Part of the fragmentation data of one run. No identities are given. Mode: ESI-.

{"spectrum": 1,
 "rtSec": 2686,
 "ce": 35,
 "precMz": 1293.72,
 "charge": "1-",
 "peakList": {"439.51": 8,"683.50": 11,"723.52": 10,"740.53": 27,"781.39": 6,"795.62": 6,"813.58": 6,"853.65": 15,"949.50": 25,"967.62": 100,"1040.59": 14,"1063.67": 8,"1107.69": 18,"1132.66": 12,"1176.64": 38,"1236.76": 10,"1275.16": 6,"1275.79": 24}}

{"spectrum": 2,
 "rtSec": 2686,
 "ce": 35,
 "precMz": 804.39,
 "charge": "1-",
 "peakList": {"487.35": 11,"542.28": 7,"558.53": 3,"560.33": 18,"657.36": 7,"675.47": 100,"742.56": 5,"760.50": 10,"786.42": 19}}

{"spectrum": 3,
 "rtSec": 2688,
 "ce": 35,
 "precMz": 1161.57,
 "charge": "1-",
 "peakList": {"373.26": 4,"520.43": 7,"899.46": 4,"917.45": 23,"1032.54": 100,"1117.62": 5,"1143.57": 30}}

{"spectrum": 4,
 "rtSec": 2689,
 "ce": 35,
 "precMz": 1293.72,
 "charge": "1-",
 "peakList": {"439.48": 9,"565.46": 6,"683.62": 9,"723.49": 13,"740.56": 23,"781.46": 7,"813.37": 7,"853.43": 24,"949.53": 26,"967.55": 100,"1035.51": 5,"1040.76": 15,"1107.69": 15,"1132.58": 9,"1139.71": 7,"1176.68": 37,"1236.68": 5,"1275.67": 32}}

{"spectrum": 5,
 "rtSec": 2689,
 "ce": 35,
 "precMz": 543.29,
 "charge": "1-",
 "peakList": {"202.14": 100,"209.07": 13,"229.23": 8,"313.24": 6,"316.32": 4,"330.28": 12,"340.31": 6,"341.44": 7,"368.31": 25,"397.30": 3,"412.29": 22,"482.49": 6,"483.40": 3,"497.42": 3,"499.52": 4,"525.56": 6,"526.32": 42}}

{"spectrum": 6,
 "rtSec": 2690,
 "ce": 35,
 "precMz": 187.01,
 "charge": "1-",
 "peakList": {"79.82": 63,"80.82": 40,"106.94": 100,"122.98": 5,"187.06": 7}}

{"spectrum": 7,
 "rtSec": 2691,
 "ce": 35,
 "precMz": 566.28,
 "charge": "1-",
 "peakList": {"239.18": 9,"326.31": 55,"417.32": 14,"435.31": 27,"437.22": 4,"548.32": 100}}

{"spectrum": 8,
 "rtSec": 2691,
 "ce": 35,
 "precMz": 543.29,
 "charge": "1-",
 "peakList": {"166.02": 4,"202.07": 100,"209.10": 10,"229.22": 7,"241.15": 4,"330.35": 18,"340.16": 4,"341.29": 7,"368.32": 38,"397.27": 6,"412.15": 26,"482.38": 11,"499.12": 7,"526.40": 51}}

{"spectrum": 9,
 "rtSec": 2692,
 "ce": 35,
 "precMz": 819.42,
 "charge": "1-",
 "peakList": {"332.22": 6,"339.30": 9,"350.34": 6,"447.26": 24,"451.30": 3,"575.46": 15,"672.47": 8,"690.46": 100,"775.54": 5,"801.31": 19,"802.59": 5}}

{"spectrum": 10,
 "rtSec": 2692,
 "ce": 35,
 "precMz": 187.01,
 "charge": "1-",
 "peakList": {"79.85": 59,"80.84": 50,"107.01": 100,"122.99": 5,"143.00": 3,"169.04": 5,"186.99": 7}}

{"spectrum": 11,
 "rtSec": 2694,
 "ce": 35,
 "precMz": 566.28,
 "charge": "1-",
 "peakList": {"239.13": 9,"326.25": 47,"417.31": 15,"435.30": 29,"437.30": 4,"548.36": 100}}

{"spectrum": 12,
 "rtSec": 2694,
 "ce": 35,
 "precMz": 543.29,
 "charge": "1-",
 "peakList": {"202.16": 100,"209.04": 9,"229.24": 7,"312.19": 4,"330.30": 15,"340.43": 4,"341.35": 5,"368.32": 35,"394.27": 5,"395.28": 6,"397.34": 5,"412.31": 20,"482.47": 15,"499.44": 9,"526.35": 60}}

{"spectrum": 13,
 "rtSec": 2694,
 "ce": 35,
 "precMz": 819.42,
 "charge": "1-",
 "peakList": {"332.30": 13,"339.31": 3,"350.35": 6,"371.30": 4,"424.22": 3,"447.31": 8,"468.33": 3,"575.48": 11,"670.08": 3,"672.22": 16,"690.43": 100,"729.98": 6,"747.60": 4,"775.59": 11,"788.74": 3,"801.29": 17,"802.36": 5,"803.62": 3}}

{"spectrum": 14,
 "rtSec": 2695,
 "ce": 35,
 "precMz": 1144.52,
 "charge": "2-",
 "peakList": {"916.07": 3,"1032.50": 5,"1044.90": 5,"1045.90": 12,"1054.67": 100,"1063.55": 55,"1064.15": 21,"1066.70": 18,"1075.64": 35,"1081.55": 8,"1084.55": 16,"1085.16": 5,"1090.60": 9,"1099.73": 5,"1104.75": 13,"1113.85": 6,"1117.74": 12,"1126.66": 30}}

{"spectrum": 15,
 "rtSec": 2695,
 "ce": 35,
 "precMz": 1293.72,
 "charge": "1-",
 "peakList": {"683.47": 14,"706.59": 9,"723.45": 9,"740.49": 29,"853.50": 17,"854.61": 8,"949.54": 30,"950.53": 14,"967.49": 100,"968.60": 52,"1040.61": 10,"1107.65": 13,"1139.62": 10,"1176.65": 30,"1177.60": 22,"1236.54": 8,"1275.87": 29,"1276.90": 16}}

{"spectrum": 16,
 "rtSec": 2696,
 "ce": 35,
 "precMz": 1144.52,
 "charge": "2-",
 "peakList": {"1032.79": 6,"1045.35": 11,"1046.00": 6,"1054.70": 100,"1063.73": 76,"1066.52": 11,"1067.12": 4,"1075.67": 27,"1081.47": 6,"1084.71": 24,"1087.30": 4,"1090.49": 9,"1099.57": 8,"1104.62": 12,"1113.75": 8,"1117.69": 9,"1126.70": 33,"1950.76": 7}}

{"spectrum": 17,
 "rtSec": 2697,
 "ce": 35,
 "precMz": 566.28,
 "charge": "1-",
 "peakList": {"239.09": 9,"255.17": 3,"326.35": 49,"417.21": 14,"435.32": 25,"437.44": 5,"548.35": 100}}

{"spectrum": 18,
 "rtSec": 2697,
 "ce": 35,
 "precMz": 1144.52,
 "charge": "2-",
 "peakList": {"907.10": 3,"916.07": 5,"1032.58": 6,"1045.44": 12,"1054.49": 100,"1063.54": 58,"1066.59": 8,"1075.50": 20,"1081.56": 4,"1084.56": 24,"1090.66": 7,"1099.59": 8,"1104.55": 16,"1113.53": 4,"1118.15": 3,"1126.52": 30,"1127.12": 3}}

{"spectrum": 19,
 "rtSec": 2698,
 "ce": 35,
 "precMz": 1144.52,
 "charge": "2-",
 "peakList": {"1045.39": 7,"1046.19": 10,"1054.84": 100,"1055.63": 13,"1063.84": 83,"1064.62": 8,"1066.60": 7,"1067.31": 9,"1075.73": 35,"1076.56": 8,"1081.69": 6,"1084.80": 21,"1090.48": 7,"1091.10": 15,"1099.72": 10,"1104.76": 11,"1117.75": 11,"1126.79": 35}}

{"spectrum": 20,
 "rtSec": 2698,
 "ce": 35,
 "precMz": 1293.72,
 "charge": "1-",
 "peakList": {"439.40": 10,"683.53": 10,"706.62": 11,"740.56": 26,"741.45": 13,"853.60": 16,"854.52": 9,"949.54": 25,"950.57": 13,"967.53": 100,"968.60": 41,"1040.62": 10,"1107.66": 12,"1108.67": 9,"1176.53": 23,"1177.68": 25,"1275.72": 29,"1276.72": 17}}

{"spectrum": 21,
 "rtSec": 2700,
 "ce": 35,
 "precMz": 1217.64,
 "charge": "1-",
 "peakList": {"799.54": 9,"946.70": 16,"962.60": 14,"1026.51": 31,"1044.70": 6,"1119.56": 3,"1135.63": 35,"1153.73": 30,"1182.61": 5,"1199.59": 100,"1200.56": 6}}

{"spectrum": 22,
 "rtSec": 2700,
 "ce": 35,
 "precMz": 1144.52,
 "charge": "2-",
 "peakList": {"916.30": 4,"1045.62": 9,"1054.68": 100,"1063.54": 45,"1064.16": 35,"1066.80": 17,"1075.79": 24,"1081.55": 4,"1084.69": 15,"1090.70": 20,"1099.48": 7,"1100.23": 5,"1104.81": 13,"1105.75": 4,"1113.80": 5,"1117.66": 8,"1126.47": 21,"1127.20": 13}}

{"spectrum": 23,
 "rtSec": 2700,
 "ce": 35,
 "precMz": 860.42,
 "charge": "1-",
 "peakList": {"275.28": 14,"292.32": 10,"293.32": 5,"315.03": 4,"402.42": 6,"403.26": 10,"420.39": 100,"456.39": 21,"567.40": 22,"583.45": 8,"584.43": 19,"585.49": 6,"697.45": 19,"754.38": 5,"799.57": 5,"816.60": 12,"842.14": 16,"843.28": 8}}

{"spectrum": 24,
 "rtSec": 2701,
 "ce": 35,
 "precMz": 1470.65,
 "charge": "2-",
 "peakList": {"1215.21": 25,"1224.21": 19,"1236.14": 11,"1277.80": 12,"1287.25": 21,"1289.87": 24,"1296.07": 8,"1299.14": 100,"1308.10": 64,"1311.09": 32,"1320.10": 53,"1329.09": 11,"1362.11": 31,"1371.10": 85,"1377.11": 42,"1380.03": 29,"1386.05": 72,"1452.19": 18}}

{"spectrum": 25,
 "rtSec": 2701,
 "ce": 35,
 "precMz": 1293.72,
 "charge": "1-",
 "peakList": {"683.52": 22,"723.46": 11,"740.48": 30,"741.61": 18,"853.51": 22,"854.41": 14,"949.53": 35,"950.68": 14,"967.55": 100,"968.54": 74,"1040.62": 14,"1041.67": 13,"1107.65": 16,"1108.71": 19,"1176.65": 34,"1177.74": 33,"1275.70": 32,"1276.77": 23}}

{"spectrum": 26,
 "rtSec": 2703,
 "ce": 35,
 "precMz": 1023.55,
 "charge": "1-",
 "peakList": {"390.36": 4,"408.32": 17,"555.42": 10,"651.39": 4,"779.36": 6,"894.55": 100,"979.60": 6,"1005.52": 11}}

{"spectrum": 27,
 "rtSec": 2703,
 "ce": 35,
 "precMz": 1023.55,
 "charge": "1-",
 "peakList": {"390.35": 4,"408.39": 17,"409.43": 4,"555.38": 9,"556.52": 3,"651.30": 5,"779.49": 6,"894.59": 100,"895.62": 57,"979.57": 6,"980.74": 4,"1005.53": 13,"1006.57": 8}}

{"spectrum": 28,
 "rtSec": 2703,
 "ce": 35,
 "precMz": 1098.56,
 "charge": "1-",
 "peakList": {"477.49": 6,"607.38": 9,"659.45": 4,"721.49": 16,"836.55": 4,"869.39": 14,"877.58": 12,"965.67": 13,"983.53": 100,"1080.46": 32}}

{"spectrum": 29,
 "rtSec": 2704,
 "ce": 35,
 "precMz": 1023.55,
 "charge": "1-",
 "peakList": {"390.42": 3,"408.38": 16,"409.37": 11,"555.40": 4,"556.47": 7,"652.33": 5,"780.50": 6,"894.64": 16,"895.56": 100,"896.62": 42,"980.61": 5,"1006.50": 15,"1007.48": 7}}

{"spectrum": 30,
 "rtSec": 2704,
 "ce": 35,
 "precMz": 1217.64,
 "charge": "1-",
 "peakList": {"799.51": 8,"882.71": 5,"946.54": 15,"962.66": 12,"1026.56": 32,"1135.59": 27,"1153.71": 31,"1182.58": 4,"1199.60": 100,"1200.58": 8}}

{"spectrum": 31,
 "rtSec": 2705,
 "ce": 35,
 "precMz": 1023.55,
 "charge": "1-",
 "peakList": {"390.35": 4,"408.38": 14,"555.45": 9,"651.25": 4,"779.52": 5,"894.54": 100,"979.59": 6,"1005.50": 11}}

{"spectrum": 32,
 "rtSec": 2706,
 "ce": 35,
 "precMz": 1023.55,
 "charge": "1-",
 "peakList": {"294.31": 3,"390.34": 3,"408.38": 21,"409.44": 4,"555.55": 9,"651.34": 6,"779.45": 6,"894.55": 100,"895.55": 49,"979.56": 5,"1005.49": 13,"1006.54": 7}}

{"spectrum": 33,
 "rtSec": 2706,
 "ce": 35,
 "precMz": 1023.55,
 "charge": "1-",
 "peakList": {"390.35": 4,"391.38": 3,"408.36": 15,"409.42": 12,"555.46": 4,"556.41": 9,"652.28": 5,"780.46": 5,"781.55": 3,"894.67": 21,"895.60": 100,"896.63": 80,"980.62": 7,"981.72": 9,"1006.45": 11,"1007.61": 14}}

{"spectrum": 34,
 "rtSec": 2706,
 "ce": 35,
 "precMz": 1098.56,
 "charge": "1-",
 "peakList": {"477.39": 6,"505.34": 3,"607.33": 8,"659.43": 3,"721.55": 14,"756.47": 4,"836.42": 4,"869.43": 13,"877.61": 12,"965.61": 15,"983.54": 100,"1080.43": 36}}

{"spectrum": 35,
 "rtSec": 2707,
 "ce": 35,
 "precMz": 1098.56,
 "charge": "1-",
 "peakList": {"477.39": 7,"592.42": 3,"607.45": 8,"721.51": 14,"722.59": 5,"756.44": 6,"836.51": 4,"869.50": 15,"870.47": 7,"877.51": 10,"878.54": 5,"965.54": 13,"966.67": 8,"983.55": 100,"984.59": 61,"1080.49": 39,"1081.56": 25}}

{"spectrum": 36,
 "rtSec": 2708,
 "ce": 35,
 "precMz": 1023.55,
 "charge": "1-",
 "peakList": {"390.41": 5,"408.39": 17,"555.49": 7,"651.37": 4,"779.42": 7,"894.52": 100,"961.57": 3,"979.69": 6,"1005.51": 13}}

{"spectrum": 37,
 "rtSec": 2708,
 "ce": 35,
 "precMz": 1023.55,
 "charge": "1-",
 "peakList": {"294.28": 3,"390.36": 5,"408.41": 23,"409.37": 6,"555.41": 9,"556.47": 6,"651.20": 6,"779.42": 8,"780.42": 4,"894.56": 100,"895.60": 88,"979.58": 5,"980.69": 6,"1005.48": 13,"1006.49": 12}}

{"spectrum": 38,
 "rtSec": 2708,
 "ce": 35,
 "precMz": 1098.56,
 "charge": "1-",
 "peakList": {"477.30": 10,"592.51": 3,"607.70": 4,"676.55": 7,"716.95": 5,"721.37": 23,"755.98": 6,"867.64": 3,"869.38": 15,"877.50": 8,"965.42": 4,"983.59": 100,"1080.40": 55}}

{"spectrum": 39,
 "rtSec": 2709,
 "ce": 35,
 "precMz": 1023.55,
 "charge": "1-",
 "peakList": {"391.31": 3,"408.32": 12,"409.36": 12,"555.52": 6,"556.44": 7,"652.30": 4,"780.49": 5,"781.55": 4,"894.73": 20,"895.57": 100,"896.56": 69,"980.63": 6,"981.68": 4,"1006.50": 15,"1007.48": 11}}

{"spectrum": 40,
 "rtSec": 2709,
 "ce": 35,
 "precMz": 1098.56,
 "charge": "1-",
 "peakList": {"477.44": 6,"592.46": 5,"607.36": 7,"659.30": 3,"721.45": 14,"722.45": 5,"756.49": 4,"836.48": 3,"869.46": 14,"870.48": 7,"877.56": 13,"878.58": 5,"965.53": 13,"966.66": 9,"983.55": 100,"984.62": 50,"1080.46": 37,"1081.45": 22}}

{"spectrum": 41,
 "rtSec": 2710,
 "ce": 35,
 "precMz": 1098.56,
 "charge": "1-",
 "peakList": {"477.40": 6,"592.42": 5,"607.42": 8,"721.46": 13,"722.49": 6,"756.52": 4,"836.54": 3,"869.51": 10,"870.50": 7,"877.57": 10,"878.62": 5,"965.61": 12,"966.62": 5,"983.54": 100,"984.57": 55,"1080.49": 35,"1081.56": 20}}

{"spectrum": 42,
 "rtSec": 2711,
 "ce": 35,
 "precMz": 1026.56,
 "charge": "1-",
 "peakList": {"390.31": 3,"408.32": 10,"409.33": 13,"410.43": 5,"556.41": 6,"557.41": 4,"653.27": 3,"780.57": 3,"781.45": 4,"894.60": 7,"895.71": 32,"896.58": 100,"897.60": 39,"981.73": 10,"982.70": 3,"1007.57": 14,"1008.52": 6}}

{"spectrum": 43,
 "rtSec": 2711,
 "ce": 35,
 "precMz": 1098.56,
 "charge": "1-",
 "peakList": {"477.35": 4,"478.38": 4,"607.34": 5,"721.48": 4,"722.54": 10,"757.63": 3,"869.76": 4,"870.51": 10,"871.52": 4,"878.57": 11,"966.54": 12,"967.59": 4,"983.66": 12,"984.56": 100,"985.58": 26,"1081.52": 42,"1082.48": 12}}

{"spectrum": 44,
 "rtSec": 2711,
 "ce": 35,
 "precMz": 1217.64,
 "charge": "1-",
 "peakList": {"799.62": 11,"882.54": 6,"946.65": 16,"962.63": 19,"1026.47": 35,"1044.55": 5,"1135.61": 35,"1153.64": 39,"1175.56": 3,"1182.70": 4,"1199.56": 100,"1200.64": 4}}

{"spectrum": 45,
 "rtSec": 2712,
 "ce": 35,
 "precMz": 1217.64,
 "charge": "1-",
 "peakList": {"799.55": 7,"800.50": 5,"882.66": 5,"946.51": 14,"947.58": 8,"962.58": 6,"963.49": 6,"1026.49": 29,"1027.60": 15,"1044.49": 4,"1135.61": 28,"1136.71": 13,"1153.57": 29,"1154.63": 13,"1175.62": 5,"1199.56": 100,"1200.58": 61}}

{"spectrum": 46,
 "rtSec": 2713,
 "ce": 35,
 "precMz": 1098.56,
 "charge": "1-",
 "peakList": {"477.31": 4,"478.36": 4,"608.43": 5,"721.68": 5,"722.52": 11,"723.65": 5,"869.77": 4,"870.53": 14,"871.62": 4,"878.66": 9,"879.66": 4,"966.60": 11,"967.64": 5,"983.78": 15,"984.56": 100,"985.60": 41,"1081.51": 40,"1082.52": 18}}

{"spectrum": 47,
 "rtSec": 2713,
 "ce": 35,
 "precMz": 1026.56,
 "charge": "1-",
 "peakList": {"408.44": 10,"409.40": 10,"410.35": 9,"555.37": 4,"556.56": 4,"557.51": 4,"652.19": 4,"781.62": 5,"894.65": 9,"895.53": 25,"896.57": 100,"897.55": 77,"981.73": 8,"982.80": 5,"1007.46": 15,"1008.56": 14}}

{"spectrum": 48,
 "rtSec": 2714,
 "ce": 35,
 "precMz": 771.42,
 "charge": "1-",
 "peakList": {"415.30": 4,"501.56": 5,"526.53": 4,"543.45": 100,"640.32": 18,"729.54": 7,"754.50": 22}}

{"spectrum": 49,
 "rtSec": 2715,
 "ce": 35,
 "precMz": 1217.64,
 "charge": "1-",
 "peakList": {"799.51": 8,"800.53": 6,"882.49": 7,"946.49": 13,"947.52": 7,"962.53": 12,"963.57": 7,"1026.46": 29,"1027.55": 21,"1044.57": 4,"1135.64": 30,"1136.72": 16,"1153.61": 31,"1154.69": 18,"1175.37": 4,"1199.67": 100,"1200.62": 72,"1201.71": 3}}

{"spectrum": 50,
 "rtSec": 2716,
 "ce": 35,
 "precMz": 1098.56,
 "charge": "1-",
 "peakList": {"478.32": 4,"607.44": 5,"608.49": 8,"721.46": 4,"722.59": 12,"757.47": 3,"837.48": 4,"869.72": 4,"870.49": 12,"871.60": 4,"877.47": 4,"878.55": 9,"966.51": 17,"984.01": 38,"984.63": 100,"985.60": 42,"1081.46": 46,"1082.57": 16}}

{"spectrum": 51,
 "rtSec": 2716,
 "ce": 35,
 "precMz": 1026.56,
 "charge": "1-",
 "peakList": {"408.33": 12,"409.37": 13,"410.34": 7,"556.46": 6,"557.46": 5,"652.37": 3,"781.55": 7,"894.72": 8,"895.73": 35,"896.57": 100,"897.54": 38,"963.63": 5,"981.54": 9,"982.69": 4,"1007.51": 17,"1008.61": 8}}

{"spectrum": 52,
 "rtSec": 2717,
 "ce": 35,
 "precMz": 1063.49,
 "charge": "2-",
 "peakList": {"438.36": 5,"835.14": 11,"843.99": 4,"920.54": 5,"938.46": 5,"997.16": 14,"1023.85": 8,"1030.77": 5,"1032.71": 39,"1036.49": 5,"1037.39": 4,"1039.80": 17,"1045.84": 100,"1170.42": 9,"1670.69": 8,"1671.69": 4}}

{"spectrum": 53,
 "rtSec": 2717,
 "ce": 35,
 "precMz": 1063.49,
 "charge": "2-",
 "peakList": {"438.43": 3,"825.84": 3,"834.98": 8,"920.71": 4,"930.47": 4,"938.45": 5,"948.43": 3,"997.07": 9,"1005.96": 4,"1023.38": 4,"1032.50": 33,"1039.46": 14,"1041.58": 4,"1045.62": 100,"1170.42": 10,"1670.60": 5,"1999.98": 14}}

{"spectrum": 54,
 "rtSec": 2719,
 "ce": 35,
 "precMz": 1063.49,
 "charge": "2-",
 "peakList": {"834.98": 8,"844.11": 9,"920.45": 6,"938.57": 7,"997.22": 12,"1023.88": 8,"1030.70": 3,"1032.77": 42,"1036.88": 10,"1039.75": 19,"1045.79": 100,"1046.62": 9,"1170.53": 8,"1171.52": 3,"1670.62": 9}}

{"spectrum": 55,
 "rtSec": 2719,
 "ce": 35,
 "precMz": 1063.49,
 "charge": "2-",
 "peakList": {"834.95": 8,"844.02": 4,"920.52": 5,"938.55": 5,"997.09": 9,"1023.62": 10,"1030.45": 4,"1032.51": 41,"1036.67": 11,"1039.55": 13,"1045.63": 100,"1170.57": 11,"1670.68": 9}}

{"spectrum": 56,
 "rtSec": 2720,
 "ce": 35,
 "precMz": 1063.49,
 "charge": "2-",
 "peakList": {"835.00": 6,"835.71": 8,"844.23": 7,"920.49": 5,"938.47": 4,"997.29": 11,"1023.94": 9,"1030.87": 5,"1032.80": 43,"1033.60": 9,"1036.90": 6,"1039.91": 16,"1045.87": 100,"1046.66": 39,"1170.43": 9,"1171.52": 5,"1670.63": 5,"1671.71": 6}}

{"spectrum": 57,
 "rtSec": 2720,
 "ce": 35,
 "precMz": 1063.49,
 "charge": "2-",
 "peakList": {"835.42": 7,"836.12": 3,"844.45": 4,"921.44": 3,"997.81": 10,"1024.33": 7,"1031.27": 5,"1033.24": 37,"1034.18": 5,"1037.77": 8,"1040.35": 16,"1046.31": 100,"1047.11": 23,"1170.45": 5,"1171.49": 5,"1172.51": 4,"1671.70": 7,"1672.71": 3}}

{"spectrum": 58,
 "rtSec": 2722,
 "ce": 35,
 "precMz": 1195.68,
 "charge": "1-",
 "peakList": {"569.39": 10,"864.63": 17,"934.78": 30,"935.58": 34,"957.68": 34,"1000.68": 24,"1030.58": 42,"1040.56": 22,"1063.41": 100,"1132.95": 34,"1158.14": 7,"1160.91": 42,"1176.90": 97,"1177.83": 26,"1178.86": 51}}

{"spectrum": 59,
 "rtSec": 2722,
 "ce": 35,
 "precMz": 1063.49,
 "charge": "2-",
 "peakList": {"835.17": 18,"843.95": 7,"920.55": 8,"938.50": 8,"997.25": 20,"1006.24": 6,"1023.90": 19,"1030.75": 9,"1032.75": 72,"1036.43": 7,"1037.23": 11,"1039.50": 17,"1040.17": 10,"1045.51": 88,"1046.12": 100,"1170.46": 15,"1670.62": 12,"1671.63": 6}}

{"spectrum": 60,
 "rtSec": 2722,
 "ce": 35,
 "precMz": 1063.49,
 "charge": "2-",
 "peakList": {"438.36": 4,"834.94": 9,"843.96": 5,"920.52": 6,"938.54": 6,"997.03": 10,"1023.63": 11,"1030.55": 7,"1032.54": 44,"1036.73": 8,"1039.44": 13,"1045.62": 100,"1170.42": 11,"1187.59": 3,"1670.68": 8,"1995.23": 23}}

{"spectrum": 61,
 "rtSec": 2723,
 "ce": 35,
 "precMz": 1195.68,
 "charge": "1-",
 "peakList": {"409.49": 27,"936.48": 51,"952.33": 19,"1017.00": 8,"1045.81": 23,"1063.65": 25,"1098.50": 10,"1106.22": 97,"1118.60": 15,"1151.90": 96,"1152.56": 13,"1161.16": 100,"1165.59": 37,"1166.64": 17,"1172.10": 39,"1175.93": 51,"1178.87": 42,"1180.45": 18}}

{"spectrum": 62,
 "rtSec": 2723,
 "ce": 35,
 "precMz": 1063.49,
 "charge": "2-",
 "peakList": {"835.24": 10,"844.30": 5,"920.61": 6,"938.50": 7,"997.34": 12,"1023.88": 6,"1024.72": 5,"1030.79": 6,"1032.93": 39,"1033.64": 11,"1039.82": 17,"1040.56": 4,"1045.86": 100,"1046.59": 45,"1170.45": 8,"1171.48": 6,"1670.64": 6,"1671.74": 5}}

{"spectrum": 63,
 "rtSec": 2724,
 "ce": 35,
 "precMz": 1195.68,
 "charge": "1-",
 "peakList": {"386.31": 15,"925.50": 81,"935.82": 100,"976.89": 33,"1024.53": 12,"1062.73": 23,"1064.05": 64,"1066.92": 34,"1097.75": 15,"1116.28": 30,"1152.97": 33,"1160.73": 28,"1180.70": 31}}

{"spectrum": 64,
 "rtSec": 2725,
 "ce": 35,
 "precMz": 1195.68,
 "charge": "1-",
 "peakList": {"936.45": 22,"953.53": 30,"1013.26": 57,"1154.76": 63,"1164.37": 16,"1178.02": 26,"1179.13": 100}}

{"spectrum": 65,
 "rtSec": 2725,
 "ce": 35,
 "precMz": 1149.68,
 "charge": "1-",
 "peakList": {"414.34": 4,"439.34": 16,"579.50": 11,"669.43": 5,"683.56": 19,"691.46": 5,"709.41": 9,"740.50": 26,"781.55": 7,"805.47": 16,"823.56": 67,"896.69": 10,"995.66": 4,"1032.59": 14,"1092.59": 5,"1107.66": 56,"1131.89": 17,"1132.74": 100}}

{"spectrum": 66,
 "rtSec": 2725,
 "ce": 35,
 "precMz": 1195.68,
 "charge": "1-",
 "peakList": {"945.85": 34,"1036.05": 54,"1043.15": 56,"1121.76": 82,"1131.83": 100,"1155.98": 70,"1168.15": 21,"1179.37": 100}}

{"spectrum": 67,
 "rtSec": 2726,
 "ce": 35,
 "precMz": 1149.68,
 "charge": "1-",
 "peakList": {"439.34": 24,"579.39": 12,"683.55": 21,"684.62": 11,"709.44": 15,"740.55": 33,"741.62": 15,"805.57": 16,"806.51": 13,"823.51": 94,"824.54": 44,"896.58": 11,"1032.61": 26,"1107.69": 59,"1108.74": 41,"1131.85": 18,"1132.71": 100,"1133.71": 78}}

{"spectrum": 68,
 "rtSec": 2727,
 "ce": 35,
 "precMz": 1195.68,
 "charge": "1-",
 "peakList": {"776.60": 37,"935.59": 73,"1063.74": 49,"1087.63": 68,"1177.58": 88,"1178.79": 41,"1180.63": 100}}

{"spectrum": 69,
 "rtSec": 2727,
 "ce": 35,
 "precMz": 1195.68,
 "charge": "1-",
 "peakList": {"810.73": 53,"832.30": 13,"919.58": 20,"1044.83": 51,"1049.64": 89,"1063.68": 25,"1068.60": 59,"1092.71": 21,"1154.65": 11,"1165.16": 81,"1168.22": 27,"1178.69": 21,"1179.93": 31,"1181.62": 100}}

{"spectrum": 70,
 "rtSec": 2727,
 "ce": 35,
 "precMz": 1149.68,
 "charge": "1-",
 "peakList": {"439.36": 18,"579.45": 11,"669.50": 5,"683.61": 25,"691.56": 7,"709.47": 10,"740.58": 37,"781.48": 5,"805.46": 17,"806.53": 6,"823.56": 92,"896.66": 12,"995.63": 5,"1032.53": 13,"1092.73": 4,"1107.67": 63,"1132.12": 35,"1132.72": 100}}

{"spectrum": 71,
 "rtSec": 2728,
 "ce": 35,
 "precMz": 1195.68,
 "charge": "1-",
 "peakList": {"1004.61": 100,"1035.68": 100,"1069.06": 18,"1082.28": 55,"1109.52": 15,"1121.25": 24,"1124.77": 37,"1130.69": 26,"1154.20": 11,"1175.28": 83,"1177.40": 10}}

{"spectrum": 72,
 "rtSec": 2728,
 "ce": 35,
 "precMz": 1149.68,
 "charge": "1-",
 "peakList": {"439.38": 21,"579.43": 14,"683.46": 24,"684.55": 11,"740.52": 36,"741.58": 13,"805.44": 27,"806.51": 14,"823.54": 98,"824.54": 43,"896.59": 10,"1032.63": 14,"1033.72": 13,"1107.63": 59,"1108.66": 46,"1131.87": 18,"1132.65": 100,"1133.70": 83}}

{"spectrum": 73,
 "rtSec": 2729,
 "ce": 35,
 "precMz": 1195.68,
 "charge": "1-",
 "peakList": {"519.63": 5,"832.76": 21,"1066.01": 40,"1100.70": 26,"1106.53": 42,"1116.16": 59,"1124.10": 26,"1133.60": 28,"1138.14": 16,"1161.78": 13,"1174.78": 100,"1179.62": 8,"1181.05": 39}}

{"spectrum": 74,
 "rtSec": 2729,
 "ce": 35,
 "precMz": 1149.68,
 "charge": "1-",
 "peakList": {"439.35": 23,"579.46": 18,"669.46": 6,"683.51": 22,"691.58": 6,"709.53": 11,"740.59": 33,"781.49": 11,"805.49": 23,"806.57": 4,"823.50": 88,"896.61": 12,"995.65": 7,"1032.64": 22,"1092.70": 5,"1107.69": 72,"1132.12": 36,"1132.72": 100}}

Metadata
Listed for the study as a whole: food metagenome, blank sample
Instrument: LTQ-FT (Thermo Fisher Scientific)
Sample: food: Lactic acid bacteria beverages; organism: food metagenome
Dataset: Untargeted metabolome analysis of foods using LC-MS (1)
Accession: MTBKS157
